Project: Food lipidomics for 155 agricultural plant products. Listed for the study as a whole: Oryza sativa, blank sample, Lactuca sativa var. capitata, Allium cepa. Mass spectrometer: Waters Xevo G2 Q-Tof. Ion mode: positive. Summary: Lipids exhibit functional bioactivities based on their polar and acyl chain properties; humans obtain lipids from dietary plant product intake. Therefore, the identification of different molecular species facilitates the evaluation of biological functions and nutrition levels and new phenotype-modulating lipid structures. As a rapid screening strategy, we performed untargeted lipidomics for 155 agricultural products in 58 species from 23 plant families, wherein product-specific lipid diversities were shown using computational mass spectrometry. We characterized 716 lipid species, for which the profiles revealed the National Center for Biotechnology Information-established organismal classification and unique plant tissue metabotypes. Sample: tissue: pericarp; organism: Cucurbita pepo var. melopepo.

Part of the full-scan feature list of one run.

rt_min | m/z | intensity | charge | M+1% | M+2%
7.34 | 752.654 | 2.5e2 | - | - | -
7.34 | 687.595 | 2.4e2 | - | - | -
7.35 | 830.699 | 8.7e2 | - | - | -
7.35 | 732.667 | 4.3e2 | - | - | -
7.36 | 790.699 | 8.5e2 | - | - | -
7.36 | 619.584 | 5.0e2 | - | - | -
7.36 | 780.540 | 4.4e2 | - | - | -
7.36 | 842.571 | 4.2e2 | - | - | -
7.36 | 644.601 | 3.8e2 | - | - | -
7.36 | 902.802 | 3.8e2 | - | - | -
7.36 | 427.380 | 3.7e2 | - | - | -
7.37 | 167.038 | 4.1e2 | - | - | -
7.39 | 920.321 | 7.5e2 | - | - | -
7.39 | 898.668 | 5.7e2 | - | - | -
7.39 | 873.577 | 4.8e2 | - | - | -
7.42 | 1022.836 | 1.3e3 | - | - | -
7.42 | 983.619 | 1.1e3 | - | - | -
7.42 | 1304.986 | 9.4e2 | - | - | -
7.42 | 984.609 | 8.4e2 | - | - | -
7.42 | 899.695 | 8.0e2 | - | - | -
7.42 | 689.502 | 4.6e2 | - | - | -
7.42 | 575.512 | 3.1e2 | - | - | -
7.44 | 962.773 | 1.1e3 | - | - | -
7.44 | 778.536 | 4.6e2 | - | - | -
7.44 | 922.783 | 4.0e2 | - | - | -
7.46 | 279.153 | 3.9e2 | - | - | -
7.46 | 907.515 | 2.9e2 | - | - | -
7.49 | 688.493 | 1.3e3 | - | - | -
7.49 | 690.503 | 8.3e2 | 1 | 34 | -
7.49 | 710.477 | 7.1e2 | - | - | -
7.49 | 680.606 | 3.9e2 | - | - | -
7.49 | 553.444 | 3.9e2 | - | - | -
7.49 | 707.612 | 3.4e2 | - | - | -
7.51 | 410.384 | 5.4e2 | - | - | -
7.51 | 668.603 | 4.1e2 | - | - | -
7.51 | 816.714 | 2.6e2 | - | - | -
7.53 | 921.770 | 1.2e3 | - | - | -
7.53 | 690.492 | 7.7e2 | - | - | -
7.53 | 274.276 | 6.7e2 | - | - | -
7.53 | 714.516 | 6.6e2 | 1 | 26 | -
7.53 | 712.494 | 6.5e2 | - | - | -
7.53 | 552.575 | 6.5e2 | - | - | -
7.53 | 922.761 | 6.0e2 | - | - | -
7.53 | 757.544 | 4.1e2 | - | - | -
7.53 | 573.489 | 3.9e2 | - | - | -
7.53 | 873.612 | 2.6e2 | - | - | -
7.54 | 409.385 | 1.1e3 | - | - | -
7.54 | 1083.916 | 5.9e2 | - | - | -
7.54 | 167.036 | 5.2e2 | - | - | -
7.54 | 338.346 | 5.1e2 | - | - | -
7.54 | 534.433 | 4.5e2 | - | - | -
7.54 | 191.069 | 3.5e2 | - | - | -
7.55 | 551.424 | 7.1e2 | - | - | -
7.55 | 812.625 | 2.9e2 | - | - | -
7.56 | 894.530 | 7.6e2 | - | - | -
7.56 | 582.435 | 5.6e2 | - | - | -
7.56 | 671.599 | 3.6e2 | - | - | -
7.56 | 765.656 | 2.6e2 | - | - | -
7.57 | 764.625 | 7.0e2 | 1 | 37 | -
7.57 | 427.365 | 5.1e2 | - | - | -
7.57 | 713.478 | 4.4e2 | - | - | -
7.57 | 907.523 | 3.5e2 | - | - | -
7.58 | 613.558 | 4.4e2 | - | - | -
7.58 | 551.437 | 3.6e2 | - | - | -
7.58 | 757.556 | 3.1e2 | - | - | -
7.58 | 937.741 | 2.6e2 | - | - | -
7.59 | 766.689 | 1.1e3 | - | - | -
7.59 | 872.563 | 1.1e3 | - | - | -
7.59 | 758.580 | 5.8e2 | - | - | -
7.59 | 711.474 | 5.4e2 | - | - | -
7.59 | 906.767 | 5.2e2 | - | - | -
7.59 | 945.754 | 3.2e2 | - | - | -
7.59 | 391.336 | 3.2e2 | - | - | -
7.59 | 129.099 | 3.1e2 | - | - | -
7.59 | 842.588 | 3.0e2 | - | - | -
7.59 | 1180.762 | 2.7e2 | - | - | -
7.60 | 392.288 | 6.1e2 | - | - | -
7.60 | 778.514 | 5.4e2 | - | - | -
7.60 | 410.385 | 4.7e2 | - | - | -
7.60 | 445.388 | 4.7e2 | - | - | -
7.60 | 693.444 | 4.5e2 | - | - | -
7.60 | 943.760 | 4.4e2 | - | - | -
7.60 | 793.702 | 3.5e2 | - | - | -
7.60 | 575.497 | 2.7e2 | - | - | -
7.60 | 784.579 | 2.7e2 | - | - | -
7.61 | 553.448 | 8.4e2 | - | - | -
7.61 | 712.479 | 6.2e2 | - | - | -
7.61 | 554.446 | 5.0e2 | - | - | -
7.61 | 708.624 | 4.2e2 | - | - | -
7.61 | 583.445 | 3.5e2 | - | - | -
7.61 | 129.104 | 3.4e2 | - | - | -
7.61 | 728.706 | 2.5e2 | - | - | -
7.62 | 203.178 | 9.1e2 | - | - | -
7.62 | 792.716 | 8.8e2 | - | - | -
7.62 | 177.163 | 6.6e2 | - | - | -
7.62 | 907.777 | 3.5e2 | - | - | -
7.64 | 939.778 | 9.6e2 | - | - | -
7.64 | 444.373 | 9.1e2 | - | - | -
7.64 | 573.483 | 3.1e2 | - | - | -
7.68 | 959.617 | 1.1e3 | - | - | -
7.68 | 778.544 | 6.1e2 | - | - | -
7.68 | 900.700 | 6.1e2 | - | - | -
7.68 | 688.510 | 3.9e2 | - | - | -
7.71 | 899.711 | 1.1e3 | - | - | -
7.71 | 893.526 | 7.6e2 | - | - | -
7.74 | 688.483 | 9.8e2 | 1 | 38 | -
7.74 | 656.606 | 8.8e2 | - | - | -
7.74 | 711.494 | 4.6e2 | - | - | -
7.77 | 930.809 | 6.4e2 | - | - | -
7.77 | 937.729 | 4.2e2 | - | - | -
7.77 | 1214.975 | 4.1e2 | - | - | -
7.78 | 994.855 | 5.3e2 | - | - | -
7.78 | 338.343 | 4.6e2 | - | - | -
7.78 | 713.485 | 3.8e2 | - | - | -
7.80 | 864.695 | 1.0e3 | - | - | -
7.80 | 688.499 | 9.0e2 | - | - | -
7.80 | 781.719 | 6.0e2 | - | - | -
7.80 | 923.781 | 5.9e2 | - | - | -
7.80 | 279.156 | 4.1e2 | - | - | -
7.82 | 787.575 | 1.1e3 | - | - | -
7.82 | 770.658 | 7.7e2 | - | - | -
7.82 | 780.671 | 7.4e2 | - | - | -
7.82 | 716.515 | 2.8e2 | - | - | -
7.84 | 807.733 | 5.9e2 | - | - | -
7.84 | 203.179 | 3.5e2 | - | - | -
7.84 | 169.134 | 2.9e2 | - | - | -
7.87 | 188.957 | 8.1e2 | - | - | -
7.87 | 908.775 | 7.1e2 | - | - | -
7.87 | 949.785 | 3.9e2 | - | - | -
7.87 | 784.543 | 2.8e2 | - | - | -
7.90 | 575.505 | 3.5e2 | - | - | -
7.90 | 778.529 | 2.6e2 | - | - | -
7.92 | 710.465 | 1.0e3 | - | - | -
7.92 | 926.778 | 1.0e3 | - | - | -
7.92 | 714.520 | 4.4e2 | - | - | -
7.93 | 1000.856 | 1.4e3 | 1 | 72 | -
7.95 | 188.960 | 6.8e2 | - | - | -
7.98 | 959.810 | 4.7e2 | - | - | -
7.98 | 778.535 | 3.9e2 | - | - | -
7.98 | 946.837 | 3.7e2 | - | - | -
7.98 | 705.654 | 3.6e2 | - | - | -
7.98 | 653.589 | 2.7e2 | - | - | -
8.00 | 711.645 | 8.2e2 | - | - | -
8.00 | 795.736 | 6.3e2 | - | - | -
8.00 | 794.752 | 6.2e2 | - | - | -
8.00 | 724.656 | 2.8e2 | - | - | -
8.02 | 167.035 | 7.6e2 | - | - | -
8.02 | 892.538 | 5.3e2 | - | - | -
8.02 | 1285.006 | 2.7e2 | - | - | -
8.03 | 859.763 | 1.2e3 | - | - | -
8.03 | 852.803 | 6.2e2 | 1 | 54 | -
8.03 | 860.780 | 5.2e2 | - | - | -
8.03 | 967.779 | 4.4e2 | - | - | -
8.04 | 641.588 | 1.4e3 | - | - | -
8.04 | 642.567 | 5.3e2 | - | - | -
8.04 | 756.722 | 3.7e2 | - | - | -
8.04 | 427.383 | 3.5e2 | - | - | -
8.05 | 782.722 | 1.2e3 | - | - | -
8.05 | 688.490 | 1.1e3 | - | - | -
8.05 | 712.492 | 9.7e2 | - | - | -
8.05 | 910.781 | 9.0e2 | - | - | -
8.05 | 967.814 | 5.7e2 | - | - | -
8.05 | 757.566 | 4.4e2 | - | - | -
8.05 | 199.174 | 4.0e2 | - | - | -
8.06 | 918.699 | 1.0e3 | - | - | -
8.06 | 939.835 | 9.7e2 | - | - | -
8.06 | 1012.846 | 8.1e2 | - | - | -
8.06 | 894.535 | 7.3e2 | - | - | -
8.06 | 1026.872 | 7.0e2 | - | - | -
8.06 | 1027.853 | 4.2e2 | - | - | -
8.06 | 773.534 | 2.8e2 | - | - | -
8.07 | 641.584 | 1.3e3 | - | - | -
8.07 | 1013.854 | 8.9e2 | - | - | -
8.07 | 952.791 | 4.0e2 | - | - | -
8.07 | 715.425 | 2.7e2 | - | - | -
8.07 | 780.558 | 2.6e2 | - | - | -
8.08 | 693.458 | 3.9e2 | - | - | -
8.08 | 985.635 | 2.4e2 | - | - | -
8.09 | 917.691 | 1.3e3 | - | - | -
8.09 | 1012.863 | 7.8e2 | - | - | -
8.09 | 684.657 | 7.2e2 | - | - | -
8.09 | 956.828 | 6.6e2 | - | - | -
8.09 | 207.160 | 5.0e2 | - | - | -
8.09 | 734.729 | 4.5e2 | - | - | -
8.09 | 912.793 | 4.5e2 | - | - | -
8.09 | 984.821 | 3.9e2 | - | - | -
8.09 | 711.475 | 3.0e2 | - | - | -
8.10 | 660.618 | 8.4e2 | - | - | -
8.10 | 783.722 | 8.1e2 | - | - | -
8.10 | 198.162 | 2.8e2 | - | - | -
8.10 | 704.626 | 9.1e2 | - | - | -
8.10 | 279.160 | 5.3e2 | - | - | -
8.10 | 705.647 | 3.5e2 | - | - | -
8.10 | 892.536 | 3.3e2 | - | - | -
8.11 | 410.389 | 6.7e2 | - | - | -
8.11 | 970.831 | 5.5e2 | - | - | -
8.11 | 1068.355 | 4.3e2 | - | - | -
8.11 | 630.620 | 3.4e2 | - | - | -
8.11 | 685.643 | 3.1e2 | - | - | -
8.12 | 771.515 | 1.3e3 | 1 | 79 | -
8.12 | 665.615 | 5.5e2 | - | - | -
8.12 | 1070.368 | 5.3e2 | - | - | -
8.12 | 758.572 | 5.2e2 | - | - | -
8.12 | 893.539 | 4.8e2 | - | - | -
8.12 | 719.678 | 4.4e2 | - | - | -
8.12 | 177.170 | 3.5e2 | - | - | -
8.12 | 217.193 | 2.4e2 | - | - | -
8.14 | 170.132 | 9.1e2 | - | - | -
8.14 | 722.648 | 5.1e2 | - | - | -
8.14 | 911.777 | 2.8e2 | - | - | -
8.15 | 965.822 | 1.2e3 | - | - | -
8.15 | 871.558 | 1.2e3 | - | - | -
8.15 | 967.837 | 5.5e2 | 1 | 49 | -
8.15 | 799.541 | 4.9e2 | - | - | -
8.15 | 538.452 | 4.6e2 | - | - | -
8.15 | 934.809 | 4.6e2 | - | - | -
8.15 | 427.376 | 3.7e2 | - | - | -
8.15 | 710.637 | 3.2e2 | - | - | -
8.15 | 671.469 | 2.9e2 | - | - | -
8.17 | 867.685 | 1.2e3 | 1 | 70 | -
8.17 | 860.775 | 9.8e2 | 1 | 50 | -
8.17 | 709.666 | 9.5e2 | - | - | -
8.17 | 963.820 | 7.7e2 | - | - | -
8.17 | 689.598 | 5.9e2 | - | - | -
8.17 | 170.135 | 5.3e2 | - | - | -
8.17 | 853.727 | 4.5e2 | - | - | -
8.17 | 714.496 | 4.3e2 | - | - | -
8.17 | 904.785 | 2.8e2 | - | - | -
8.18 | 963.846 | 1.3e3 | - | - | -
8.18 | 916.799 | 1.0e3 | - | - | -
8.18 | 685.673 | 7.7e2 | - | - | -
8.18 | 976.880 | 7.0e2 | - | - | -
8.18 | 872.583 | 5.9e2 | - | - | -
8.18 | 902.777 | 5.3e2 | - | - | -
8.18 | 917.789 | 4.9e2 | - | - | -
8.18 | 929.753 | 4.8e2 | - | - | -
8.18 | 815.714 | 3.7e2 | - | - | -
8.18 | 689.515 | 2.8e2 | - | - | -
8.18 | 810.755 | 2.5e2 | - | - | -
8.19 | 962.837 | 1.2e3 | - | - | -
8.19 | 894.696 | 4.0e2 | - | - | -
8.19 | 714.525 | 2.5e2 | - | - | -
8.21 | 688.608 | 1.3e3 | 1 | 55 | 18
8.21 | 814.732 | 1.1e3 | - | - | -
8.21 | 756.551 | 1.1e3 | - | - | -
8.21 | 886.795 | 8.4e2 | - | - | -
8.21 | 942.811 | 7.0e2 | - | - | -
8.21 | 977.865 | 6.1e2 | - | - | -
8.21 | 1002.864 | 5.0e2 | 1 | 72 | -
8.21 | 988.846 | 4.7e2 | - | - | -
8.21 | 895.697 | 4.5e2 | - | - | -
8.21 | 671.579 | 3.7e2 | - | - | -
8.23 | 900.803 | 7.9e2 | - | - | -
8.23 | 393.350 | 5.2e2 | - | - | -
8.23 | 960.830 | 3.6e2 | - | - | -
8.23 | 130.049 | 2.9e2 | - | - | -
8.24 | 816.730 | 3.0e2 | - | - | -
8.26 | 170.129 | 9.9e2 | - | - | -
8.26 | 711.478 | 6.1e2 | - | - | -
8.26 | 780.540 | 4.4e2 | - | - | -
8.26 | 837.768 | 4.2e2 | - | - | -
8.26 | 894.533 | 3.1e2 | - | - | -
8.26 | 757.556 | 2.4e2 | - | - | -
8.29 | 728.656 | 1.2e3 | - | - | -
8.29 | 803.736 | 5.4e2 | - | - | -
8.29 | 279.156 | 5.1e2 | - | - | -
8.29 | 190.957 | 4.6e2 | - | - | -
8.29 | 970.829 | 3.6e2 | - | - | -
8.29 | 710.439 | 3.0e2 | - | - | -
8.31 | 789.727 | 7.3e2 | 1 | 79 | -
8.31 | 170.137 | 4.7e2 | - | - | -
8.31 | 763.496 | 3.3e2 | - | - | -
8.31 | 761.670 | 3.1e2 | - | - | -
8.31 | 691.515 | 2.9e2 | - | - | -
8.33 | 760.689 | 5.2e2 | - | - | -
8.33 | 761.497 | 4.5e2 | - | - | -
8.33 | 695.459 | 2.5e2 | - | - | -
8.36 | 704.625 | 8.0e2 | - | - | -
8.36 | 147.933 | 6.8e2 | - | - | -
8.36 | 693.565 | 6.8e2 | 1 | 59 | -
8.36 | 903.743 | 5.8e2 | - | - | -
8.36 | 729.659 | 5.3e2 | - | - | -
8.36 | 995.847 | 5.1e2 | - | - | -
8.36 | 919.713 | 3.5e2 | - | - | -
8.38 | 940.828 | 1.1e3 | - | - | -
8.38 | 698.641 | 1.0e3 | - | - | -
8.38 | 941.797 | 7.9e2 | - | - | -
8.38 | 545.499 | 6.7e2 | - | - | -
8.38 | 188.960 | 5.7e2 | - | - | -
8.38 | 279.163 | 4.7e2 | - | - | -
8.38 | 750.729 | 4.4e2 | - | - | -
8.38 | 1014.877 | 3.0e2 | - | - | -
8.38 | 739.672 | 2.6e2 | - | - | -
8.39 | 763.719 | 7.4e2 | 1 | 18 | -
8.39 | 393.355 | 3.5e2 | - | - | -
8.41 | 167.032 | 5.2e2 | - | - | -
8.41 | 690.487 | 4.3e2 | - | - | -
8.41 | 671.564 | 3.5e2 | - | - | -
8.41 | 965.831 | 3.5e2 | - | - | -
8.41 | 994.791 | 3.3e2 | - | - | -
8.42 | 886.784 | 8.1e2 | - | - | -
8.42 | 1204.346 | 5.1e2 | - | - | -
8.42 | 688.519 | 3.9e2 | - | - | -
8.42 | 972.890 | 2.7e2 | - | - | -
8.43 | 928.832 | 9.2e2 | - | - | -
8.43 | 778.530 | 4.4e2 | - | - | -
8.43 | 716.525 | 2.8e2 | - | - | -
8.43 | 537.424 | 8.4e2 | - | - | -
8.43 | 887.785 | 7.4e2 | - | - | -
8.43 | 852.770 | 4.8e2 | - | - | -
8.43 | 129.100 | 4.0e2 | - | - | -
8.44 | 869.702 | 7.3e2 | - | - | -
8.44 | 967.851 | 6.6e2 | - | - | -
8.44 | 894.553 | 3.6e2 | - | - | -
8.44 | 1271.016 | 3.4e2 | - | - | -
8.45 | 724.650 | 6.1e2 | 1 | 27 | -
8.45 | 427.385 | 4.4e2 | - | - | -
8.45 | 872.602 | 3.4e2 | - | - | -
8.47 | 1269.021 | 1.0e3 | - | - | -
8.48 | 964.868 | 5.7e2 | - | - | -
8.48 | 892.808 | 5.3e2 | 1 | 66 | -
8.48 | 918.806 | 5.2e2 | - | - | -
8.48 | 757.548 | 3.6e2 | - | - | -
8.48 | 693.462 | 3.4e2 | - | - | -
8.48 | 1145.376 | 2.7e2 | - | - | -
8.48 | 1143.379 | 2.6e2 | - | - | -
8.49 | 712.492 | 6.4e2 | - | - | -
8.49 | 978.862 | 6.0e2 | - | - | -
8.49 | 870.717 | 5.8e2 | - | - | -
8.49 | 699.660 | 5.1e2 | 1 | 31 | -
8.49 | 705.628 | 4.4e2 | - | - | -
8.49 | 930.751 | 4.3e2 | - | - | -
8.49 | 659.584 | 3.7e2 | - | - | -
8.50 | 928.799 | 8.5e2 | - | - | -
8.50 | 392.285 | 7.3e2 | - | - | -
8.50 | 966.842 | 6.9e2 | - | - | -
8.50 | 968.843 | 6.5e2 | - | - | -
8.50 | 893.535 | 5.7e2 | - | - | -
8.50 | 927.770 | 3.9e2 | - | - | -
8.50 | 671.460 | 3.8e2 | - | - | -
8.50 | 952.839 | 3.1e2 | - | - | -
8.50 | 950.817 | 2.9e2 | 1 | 75 | -
8.51 | 965.819 | 1.1e3 | - | - | -
8.51 | 712.469 | 8.0e2 | - | - | -
8.51 | 828.733 | 4.8e2 | - | - | -
8.51 | 929.756 | 4.5e2 | - | - | -
8.51 | 149.931 | 3.2e2 | - | - | -
8.51 | 785.554 | 3.0e2 | - | - | -
8.51 | 575.509 | 2.9e2 | - | - | -
8.52 | 676.608 | 8.4e2 | - | - | -
8.52 | 783.752 | 3.5e2 | - | - | -
8.52 | 758.566 | 3.4e2 | - | - | -
8.52 | 219.170 | 2.8e2 | - | - | -
8.53 | 876.789 | 1.4e3 | - | - | -
8.53 | 879.716 | 4.5e2 | - | - | -
8.53 | 1040.907 | 3.9e2 | - | - | -
8.53 | 756.570 | 3.6e2 | - | - | -
8.53 | 688.488 | 1.3e3 | - | - | -
8.53 | 410.386 | 5.4e2 | - | - | -
8.53 | 968.857 | 5.3e2 | - | - | -
8.53 | 787.710 | 2.8e2 | - | - | -
8.54 | 669.615 | 8.7e2 | - | - | -
8.54 | 851.757 | 8.3e2 | - | - | -
8.54 | 674.611 | 7.8e2 | - | - | -
8.54 | 670.615 | 6.9e2 | - | - | -
8.54 | 779.490 | 6.6e2 | - | - | -
8.54 | 714.504 | 3.7e2 | - | - | -
8.54 | 727.670 | 1.2e3 | 1 | 62 | 24
8.54 | 396.368 | 9.9e2 | - | - | -
8.54 | 710.474 | 9.1e2 | - | - | -
8.54 | 837.787 | 8.9e2 | - | - | -
8.54 | 188.957 | 5.5e2 | - | - | -
8.54 | 926.840 | 4.8e2 | - | - | -
8.54 | 863.781 | 4.4e2 | - | - | -
8.54 | 171.150 | 4.0e2 | - | - | -
8.54 | 824.779 | 4.0e2 | - | - | -
8.54 | 713.666 | 3.6e2 | - | - | -
8.54 | 691.501 | 2.9e2 | - | - | -
8.54 | 1296.076 | 2.6e2 | - | - | -
8.55 | 811.756 | 1.4e3 | - | - | -
8.55 | 732.649 | 7.4e2 | - | - | -
8.55 | 147.932 | 6.9e2 | - | - | -
8.55 | 669.645 | 4.9e2 | - | - | -
8.55 | 171.146 | 2.7e2 | - | - | -
8.56 | 545.514 | 1.3e3 | - | - | -
8.56 | 706.631 | 1.0e3 | - | - | -
8.56 | 833.706 | 9.5e2 | - | - | -
8.56 | 693.643 | 4.2e2 | - | - | -
8.56 | 695.474 | 2.6e2 | - | - | -
8.57 | 834.711 | 1.4e3 | - | - | -
8.57 | 536.432 | 1.2e3 | - | - | -
8.57 | 695.564 | 7.2e2 | - | - | -
8.57 | 732.663 | 6.4e2 | - | - | -
8.58 | 573.486 | 4.7e2 | - | - | -
8.58 | 762.766 | 4.3e2 | - | - | -
8.58 | 888.779 | 3.5e2 | - | - | -
8.58 | 782.505 | 3.1e2 | - | - | -
8.58 | 829.708 | 1.0e3 | - | - | -
8.58 | 756.540 | 5.8e2 | - | - | -
8.58 | 713.503 | 3.6e2 | - | - | -
